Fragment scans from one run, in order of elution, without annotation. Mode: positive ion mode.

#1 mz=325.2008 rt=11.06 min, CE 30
m/z & RelativeIntensity \\
106.0536 & 100 \\
121.1002 & 92 \\
170.1245 & 81 \\
144.9814 & 66 \\

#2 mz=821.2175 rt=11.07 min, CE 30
m/z & RelativeIntensity \\
184.0733 & 100 \\
185.0764 & 5 \\
86.0962 & 3 \\

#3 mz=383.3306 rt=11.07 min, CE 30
m/z & RelativeIntensity \\
383.3311 & 100 \\
104.2148 & 57 \\
366.9563 & 53 \\
82.1561 & 51 \\
170.1543 & 49 \\
323.4177 & 47 \\
50.1974 & 46 \\
55.7675 & 44 \\

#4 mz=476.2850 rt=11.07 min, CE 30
m/z & RelativeIntensity \\
56.9034 & 100 \\
123.7751 & 100 \\

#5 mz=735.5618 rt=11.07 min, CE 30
m/z & RelativeIntensity \\
184.0733 & 100 \\
228.3066 & 40 \\
102.6575 & 39 \\
83.6899 & 38 \\

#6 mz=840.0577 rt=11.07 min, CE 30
m/z & RelativeIntensity \\
524.3165 & 100 \\
518.3635 & 93 \\
184.0739 & 55 \\
525.3151 & 39 \\
125.0006 & 29 \\
135.1037 & 29 \\
637.5234 & 28 \\
176.8682 & 28 \\
343.4108 & 26 \\
771.2542 & 25 \\
192.8970 & 25 \\

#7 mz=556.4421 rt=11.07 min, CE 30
m/z & RelativeIntensity \\
89.0594 & 100 \\
133.0860 & 85 \\
355.4926 & 74 \\
147.5069 & 69 \\

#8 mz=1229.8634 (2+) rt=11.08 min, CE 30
m/z & RelativeIntensity \\
184.0725 & 100 \\
842.5739 & 37 \\
659.5098 & 33 \\
524.3206 & 32 \\
339.7518 & 22 \\
205.9415 & 22 \\

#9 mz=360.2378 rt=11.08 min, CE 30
m/z & RelativeIntensity \\
53.4776 & 100 \\
250.1187 & 94 \\
97.4725 & 81 \\
79.5732 & 79 \\
118.0441 & 79 \\
82.8241 & 76 \\

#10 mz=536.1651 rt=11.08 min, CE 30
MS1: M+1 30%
m/z & RelativeIntensity \\
299.0622 & 100 \\
281.0516 & 47 \\
149.0445 & 45 \\
98.0670 & 34 \\
221.9555 & 33 \\
458.8427 & 31 \\
216.0587 & 31 \\
149.9191 & 29 \\
97.0520 & 27 \\

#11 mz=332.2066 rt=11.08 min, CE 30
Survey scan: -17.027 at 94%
m/z & RelativeIntensity \\
88.8829 & 100 \\
177.8448 & 95 \\
250.1203 & 92 \\
67.0732 & 86 \\

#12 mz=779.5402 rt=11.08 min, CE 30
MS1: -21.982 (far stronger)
m/z & RelativeIntensity \\
638.5301 & 100 \\
469.0548 & 82 \\
135.1459 & 80 \\
162.1262 & 78 \\
261.8347 & 78 \\
372.4589 & 77 \\
308.7977 & 68 \\

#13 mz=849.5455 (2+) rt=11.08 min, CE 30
m/z & RelativeIntensity \\
524.3125 & 100 \\
518.3618 & 69 \\
184.0731 & 43 \\
525.3173 & 43 \\
519.3608 & 32 \\
1228.4374 & 27 \\
828.0875 & 24 \\
1128.8739 & 23 \\
249.2045 & 22 \\
386.0258 & 21 \\

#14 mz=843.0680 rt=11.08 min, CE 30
m/z & RelativeIntensity \\
659.5004 & 100 \\
146.9816 & 66 \\
660.5044 & 48 \\
783.4931 & 30 \\
784.4970 & 16 \\
637.5185 & 10 \\
353.3041 & 7 \\
638.5220 & 5 \\
487.2207 & 5 \\

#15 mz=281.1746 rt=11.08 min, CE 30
m/z & RelativeIntensity \\
94.0209 & 100 \\
67.5187 & 94 \\
70.4077 & 88 \\

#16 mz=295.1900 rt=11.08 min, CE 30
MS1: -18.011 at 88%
m/z & RelativeIntensity \\
205.2420 & 100 \\
65.2122 & 86 \\
257.1792 & 85 \\
225.5196 & 83 \\
111.6472 & 81 \\
152.5128 & 80 \\
102.6539 & 79 \\
83.2965 & 76 \\

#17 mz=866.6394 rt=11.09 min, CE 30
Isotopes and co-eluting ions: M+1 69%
m/z & RelativeIntensity \\
184.0731 & 100 \\
407.5153 & 9 \\
240.2671 & 9 \\
93.6811 & 9 \\

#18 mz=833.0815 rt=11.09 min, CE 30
m/z & RelativeIntensity \\
184.0733 & 100 \\
146.9819 & 19 \\
660.5023 & 12 \\
659.5068 & 11 \\
185.0778 & 7 \\
525.3199 & 6 \\
433.3366 & 6 \\
228.9070 & 5 \\
143.8206 & 5 \\

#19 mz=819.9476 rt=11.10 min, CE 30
m/z & RelativeIntensity \\
184.0733 & 100 \\
86.0963 & 3 \\

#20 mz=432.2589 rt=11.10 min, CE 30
m/z & RelativeIntensity \\
141.0000 & 100 \\
115.7588 & 98 \\
130.3484 & 97 \\
162.4117 & 90 \\
116.3275 & 86 \\
62.8331 & 85 \\

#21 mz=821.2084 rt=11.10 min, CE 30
m/z & RelativeIntensity \\
184.0732 & 100 \\
185.0764 & 4 \\
86.0962 & 3 \\

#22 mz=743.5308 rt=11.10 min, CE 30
m/z & RelativeIntensity \\
544.2814 & 100 \\
190.9386 & 96 \\
437.8358 & 96 \\
295.3576 & 95 \\

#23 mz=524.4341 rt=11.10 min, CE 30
m/z & RelativeIntensity \\
402.5823 & 100 \\
326.9476 & 96 \\
111.1631 & 88 \\
115.3300 & 83 \\
79.3786 & 83 \\
85.9206 & 83 \\
88.4133 & 82 \\
89.6678 & 76 \\

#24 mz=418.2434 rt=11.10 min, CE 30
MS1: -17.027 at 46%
m/z & RelativeIntensity \\
65.0803 & 100 \\
367.8527 & 92 \\
83.9209 & 84 \\
95.7134 & 82 \\
66.7564 & 80 \\
64.8573 & 80 \\
112.7076 & 78 \\
62.3186 & 73 \\
120.2152 & 71 \\

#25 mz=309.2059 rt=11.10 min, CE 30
m/z & RelativeIntensity \\
123.4430 & 100 \\
77.0841 & 90 \\
108.0215 & 89 \\
89.5812 & 86 \\
154.9886 & 85 \\

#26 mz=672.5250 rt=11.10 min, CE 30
m/z & RelativeIntensity \\
133.0862 & 100 \\
112.1218 & 88 \\
551.8242 & 86 \\
108.8759 & 81 \\

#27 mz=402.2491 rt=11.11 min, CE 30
m/z & RelativeIntensity \\
324.4790 & 100 \\
210.1958 & 97 \\
222.3656 & 94 \\
172.2460 & 89 \\

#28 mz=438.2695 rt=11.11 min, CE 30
m/z & RelativeIntensity \\
217.0253 & 100 \\
133.0860 & 91 \\
256.9801 & 80 \\
89.0596 & 76 \\
67.0197 & 70 \\

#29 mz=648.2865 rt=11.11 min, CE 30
m/z & RelativeIntensity \\
293.1056 & 100 \\
319.8585 & 97 \\
441.0283 & 88 \\
468.3382 & 88 \\
177.0105 & 84 \\
273.7096 & 78 \\

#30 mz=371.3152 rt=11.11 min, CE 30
m/z & RelativeIntensity \\
231.4157 & 100 \\
56.7842 & 96 \\
307.8445 & 94 \\
161.7779 & 84 \\
60.4415 & 83 \\
178.4171 & 83 \\

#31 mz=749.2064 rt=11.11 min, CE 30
m/z & RelativeIntensity \\
184.0731 & 100 \\
185.0775 & 20 \\
186.0785 & 14 \\
184.0545 & 14 \\
182.1013 & 7 \\
408.0478 & 7 \\

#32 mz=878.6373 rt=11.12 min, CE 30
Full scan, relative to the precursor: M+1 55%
m/z & RelativeIntensity \\
184.0732 & 100 \\
820.5882 & 7 \\

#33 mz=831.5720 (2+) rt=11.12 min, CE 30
m/z & RelativeIntensity \\
184.0732 & 100 \\
659.4987 & 29 \\
648.5021 & 19 \\
842.5698 & 15 \\
783.4902 & 14 \\
524.3148 & 12 \\
772.4936 & 10 \\
660.5069 & 9 \\
831.5688 & 8 \\
820.5857 & 7 \\
784.4968 & 5 \\
843.5765 & 4 \\
647.5010 & 4 \\
518.3593 & 4 \\
366.4964 & 4 \\

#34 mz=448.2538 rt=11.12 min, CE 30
m/z & RelativeIntensity \\
88.0216 & 100 \\
171.0521 & 87 \\
82.6919 & 86 \\
90.4793 & 86 \\
79.6340 & 85 \\
61.2757 & 81 \\
224.7770 & 78 \\
110.6471 & 77 \\
106.4174 & 74 \\

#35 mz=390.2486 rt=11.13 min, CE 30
m/z & RelativeIntensity \\
149.0232 & 100 \\
73.0645 & 20 \\
78.2576 & 18 \\
121.8282 & 17 \\
169.6138 & 16 \\
106.5586 & 16 \\
159.1183 & 15 \\
148.6706 & 15 \\
192.2785 & 15 \\

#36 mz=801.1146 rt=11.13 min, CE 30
m/z & RelativeIntensity \\
184.0725 & 100 \\
186.0784 & 44 \\
185.0766 & 43 \\
390.9278 & 14 \\

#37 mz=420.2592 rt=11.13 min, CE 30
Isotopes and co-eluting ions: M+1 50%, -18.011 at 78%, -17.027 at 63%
m/z & RelativeIntensity \\
128.7467 & 100 \\
95.2269 & 89 \\
51.8316 & 79 \\
165.8384 & 77 \\

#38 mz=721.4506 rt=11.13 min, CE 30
m/z & RelativeIntensity \\
184.0729 & 100 \\
346.0254 & 17 \\
512.1515 & 15 \\
239.9204 & 15 \\
138.0495 & 13 \\
217.1851 & 13 \\
222.2657 & 13 \\

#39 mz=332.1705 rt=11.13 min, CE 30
m/z & RelativeIntensity \\
213.3280 & 100 \\
69.9068 & 96 \\
169.9806 & 93 \\
169.3273 & 92 \\
157.6273 & 88 \\
309.6001 & 82 \\
110.7616 & 78 \\

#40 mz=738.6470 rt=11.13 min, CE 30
m/z & RelativeIntensity \\
184.0734 & 100 \\
419.4061 & 7 \\
111.5017 & 6 \\
77.7191 & 6 \\
100.0980 & 6 \\

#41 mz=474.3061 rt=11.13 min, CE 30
m/z & RelativeIntensity \\
96.2408 & 100 \\
69.6314 & 91 \\
129.3232 & 90 \\
147.7659 & 87 \\
209.1454 & 86 \\
68.2740 & 79 \\

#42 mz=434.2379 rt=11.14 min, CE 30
m/z & RelativeIntensity \\
202.4275 & 100 \\
394.2150 & 100 \\
385.6467 & 98 \\
60.7860 & 97 \\
337.1306 & 96 \\

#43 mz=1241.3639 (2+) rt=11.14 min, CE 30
m/z & RelativeIntensity \\
184.0730 & 100 \\
659.4998 & 29 \\
842.5661 & 28 \\
783.4932 & 21 \\
843.5643 & 16 \\
660.5081 & 16 \\
524.3162 & 15 \\
820.5850 & 14 \\
784.5177 & 8 \\
818.5593 & 7 \\
1834.6444 & 6 \\
715.0731 & 6 \\
1138.8740 & 6 \\
222.3429 & 6 \\
955.7158 & 6 \\
276.2307 & 6 \\
429.6588 & 6 \\
1137.7119 & 5 \\

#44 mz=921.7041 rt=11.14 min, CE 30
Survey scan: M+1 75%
m/z & RelativeIntensity \\
184.0734 & 100 \\
599.2462 & 35 \\
716.2513 & 35 \\
441.7195 & 34 \\

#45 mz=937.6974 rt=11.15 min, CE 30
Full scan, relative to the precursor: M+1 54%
m/z & RelativeIntensity \\
184.0732 & 100 \\
524.3136 & 11 \\
300.0125 & 8 \\
518.3627 & 6 \\
820.5961 & 5 \\
525.3123 & 4 \\
301.0123 & 4 \\
182.0603 & 4 \\
133.0985 & 3 \\
339.9155 & 3 \\
205.9022 & 3 \\

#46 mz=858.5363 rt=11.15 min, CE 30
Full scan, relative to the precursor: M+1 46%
m/z & RelativeIntensity \\
799.4722 & 100 \\
162.9560 & 78 \\
184.0744 & 48 \\
610.3630 & 36 \\
146.9237 & 31 \\

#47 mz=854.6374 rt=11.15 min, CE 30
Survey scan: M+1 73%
m/z & RelativeIntensity \\
184.0728 & 100 \\
185.0755 & 9 \\
380.2913 & 7 \\
209.0347 & 7 \\
141.9329 & 7 \\
809.5488 & 6 \\
242.8456 & 6 \\

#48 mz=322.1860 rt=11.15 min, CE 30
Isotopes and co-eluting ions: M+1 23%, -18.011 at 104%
m/z & RelativeIntensity \\
315.0365 & 100 \\
137.8195 & 99 \\
215.0617 & 99 \\
118.9972 & 95 \\
79.0044 & 89 \\
227.0964 & 88 \\
213.0375 & 87 \\
134.0605 & 85 \\
52.9054 & 82 \\
163.9519 & 82 \\
203.1810 & 81 \\
138.0013 & 81 \\
153.9061 & 81 \\
103.9687 & 81 \\
127.8444 & 81 \\
51.9344 & 79 \\
62.9673 & 78 \\
318.9322 & 78 \\
95.0546 & 76 \\
281.2663 & 75 \\
204.0074 & 73 \\
149.9918 & 71 \\
128.0963 & 70 \\
189.0486 & 70 \\
134.8640 & 68 \\
62.0855 & 68 \\
107.9935 & 66 \\
115.1150 & 63 \\

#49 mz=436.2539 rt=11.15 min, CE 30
m/z & RelativeIntensity \\
149.0235 & 100 \\
431.3203 & 87 \\
400.3985 & 78 \\
351.3785 & 71 \\
93.9101 & 70 \\

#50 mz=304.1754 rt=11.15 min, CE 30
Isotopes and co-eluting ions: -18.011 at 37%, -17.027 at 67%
m/z & RelativeIntensity \\
270.9409 & 100 \\
71.2632 & 93 \\
56.8375 & 88 \\

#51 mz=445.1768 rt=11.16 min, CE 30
m/z & RelativeIntensity \\
428.9855 & 100 \\
396.7110 & 79 \\
257.0153 & 77 \\
60.9265 & 76 \\

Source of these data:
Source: Caenorhabditis elegans
MS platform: Thermo Orbitrap ID-X Tribrid
Sample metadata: medium: NGM plates with OP50, 51 mM NaCl; genotype: wild type; method: positive mode lipidomics, C18; material: whole worms (day 1 adults); time: day 1 adult; sample source: C.Elegans tissue
Title: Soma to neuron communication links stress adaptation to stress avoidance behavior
